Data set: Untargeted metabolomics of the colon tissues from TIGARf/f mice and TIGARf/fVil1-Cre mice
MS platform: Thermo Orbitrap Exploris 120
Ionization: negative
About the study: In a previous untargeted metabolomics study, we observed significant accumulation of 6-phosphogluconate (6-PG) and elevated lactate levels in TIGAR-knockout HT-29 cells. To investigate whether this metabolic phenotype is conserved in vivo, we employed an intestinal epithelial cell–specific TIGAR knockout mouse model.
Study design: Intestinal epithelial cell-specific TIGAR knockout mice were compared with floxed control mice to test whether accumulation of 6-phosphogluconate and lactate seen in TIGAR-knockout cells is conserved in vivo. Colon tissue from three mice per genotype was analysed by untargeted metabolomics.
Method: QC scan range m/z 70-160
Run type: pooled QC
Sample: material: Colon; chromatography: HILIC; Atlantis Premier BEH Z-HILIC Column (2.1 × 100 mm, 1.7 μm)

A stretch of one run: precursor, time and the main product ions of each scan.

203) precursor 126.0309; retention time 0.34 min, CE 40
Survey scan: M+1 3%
# mass/charge;rel_int
126.031;100
121.608;24
71.747;28
66.375;24
58.213;26
55.598;27

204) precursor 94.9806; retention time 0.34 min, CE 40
# mass/charge;rel_int
94.981;83
76.970;100
72.098;10

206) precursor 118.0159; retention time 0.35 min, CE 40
# mass/charge;rel_int
118.016;100
100.926;81
90.010;79

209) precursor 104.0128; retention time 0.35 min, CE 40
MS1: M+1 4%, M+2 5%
# mass/charge;rel_int
104.013;100
92.992;5
79.134;5
78.198;5
63.124;5
50.502;4

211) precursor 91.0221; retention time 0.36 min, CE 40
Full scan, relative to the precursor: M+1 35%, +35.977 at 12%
# mass/charge;rel_int
91.022;90
74.991;100
59.967;8

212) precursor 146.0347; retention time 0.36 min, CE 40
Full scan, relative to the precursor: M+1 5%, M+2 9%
# mass/charge;rel_int
146.036;19
119.024;7
118.016;3
92.013;3
66.010;22
61.988;100

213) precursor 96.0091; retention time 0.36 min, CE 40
# mass/charge;rel_int
96.009;100
71.107;10
65.388;10
63.656;9
52.105;10

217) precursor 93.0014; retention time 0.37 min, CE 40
# mass/charge;rel_int
87.878;7
66.010;48
65.015;100
64.007;10

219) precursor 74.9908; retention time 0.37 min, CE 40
# mass/charge;rel_int
74.991;100
64.133;38
59.967;58

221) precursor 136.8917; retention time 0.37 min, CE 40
# mass/charge;rel_int
136.892;100
99.926;10
93.034;9
57.008;6

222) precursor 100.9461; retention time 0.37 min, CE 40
# mass/charge;rel_int
100.946;100
84.205;8
64.880;9
63.114;7
62.164;8
60.176;9

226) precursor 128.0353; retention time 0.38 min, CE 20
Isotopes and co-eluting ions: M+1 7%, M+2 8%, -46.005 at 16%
# mass/charge;rel_int
128.035;100
54.895;3

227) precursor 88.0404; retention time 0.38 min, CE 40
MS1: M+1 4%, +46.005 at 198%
# mass/charge;rel_int
88.040;100
76.096;6
74.501;7
62.129;6
59.118;6
51.706;6

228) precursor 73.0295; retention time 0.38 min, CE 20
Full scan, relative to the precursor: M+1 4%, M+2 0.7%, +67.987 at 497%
# mass/charge;rel_int
70.914;41
57.994;100
54.303;39

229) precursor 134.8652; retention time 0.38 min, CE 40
# mass/charge;rel_int
134.866;86
131.038;6
108.032;55
99.926;19
93.021;50
92.026;20
66.010;100
65.015;9

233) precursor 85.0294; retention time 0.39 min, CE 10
# mass/charge;rel_int
85.030;100
68.929;12
57.993;50

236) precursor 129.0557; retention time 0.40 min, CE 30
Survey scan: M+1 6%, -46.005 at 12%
# mass/charge;rel_int
129.057;100
121.284;83
72.808;84

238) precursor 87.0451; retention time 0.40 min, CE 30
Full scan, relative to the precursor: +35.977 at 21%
# mass/charge;rel_int
87.045;100
76.803;25

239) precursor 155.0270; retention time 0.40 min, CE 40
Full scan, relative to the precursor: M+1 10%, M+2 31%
# mass/charge;rel_int
155.026;100
98.561;22
85.125;23

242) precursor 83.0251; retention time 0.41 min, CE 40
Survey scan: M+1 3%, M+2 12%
# mass/charge;rel_int
83.025;100
68.002;6

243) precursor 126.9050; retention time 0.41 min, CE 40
# mass/charge;rel_int
126.905;100
78.061;2
61.989;2
59.014;3

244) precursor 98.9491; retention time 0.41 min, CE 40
# mass/charge;rel_int
98.949;100
66.898;4
59.014;6

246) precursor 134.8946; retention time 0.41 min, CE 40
# mass/charge;rel_int
134.895;100
108.031;3
99.926;3
93.021;3
92.025;5
66.010;9

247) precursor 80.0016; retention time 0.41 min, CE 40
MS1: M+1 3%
# mass/charge;rel_int
80.002;100
64.487;2

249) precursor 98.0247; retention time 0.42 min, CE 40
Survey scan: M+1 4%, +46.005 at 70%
# mass/charge;rel_int
98.025;100
68.223;5
67.783;5
66.096;5

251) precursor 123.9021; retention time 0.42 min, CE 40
# mass/charge;rel_int
123.902;100
92.024;7
79.957;12

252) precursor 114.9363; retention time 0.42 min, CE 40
# mass/charge;rel_int
114.936;100
80.720;5
65.358;5

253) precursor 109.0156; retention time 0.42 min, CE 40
# mass/charge;rel_int
109.016;100
66.010;12
51.243;6

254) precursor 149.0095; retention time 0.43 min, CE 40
# mass/charge;rel_int
149.010;100
134.023;11
93.021;10
77.096;8
74.991;15
69.923;8
63.993;35
61.988;37

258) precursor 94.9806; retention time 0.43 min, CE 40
# mass/charge;rel_int
94.981;70
76.970;100
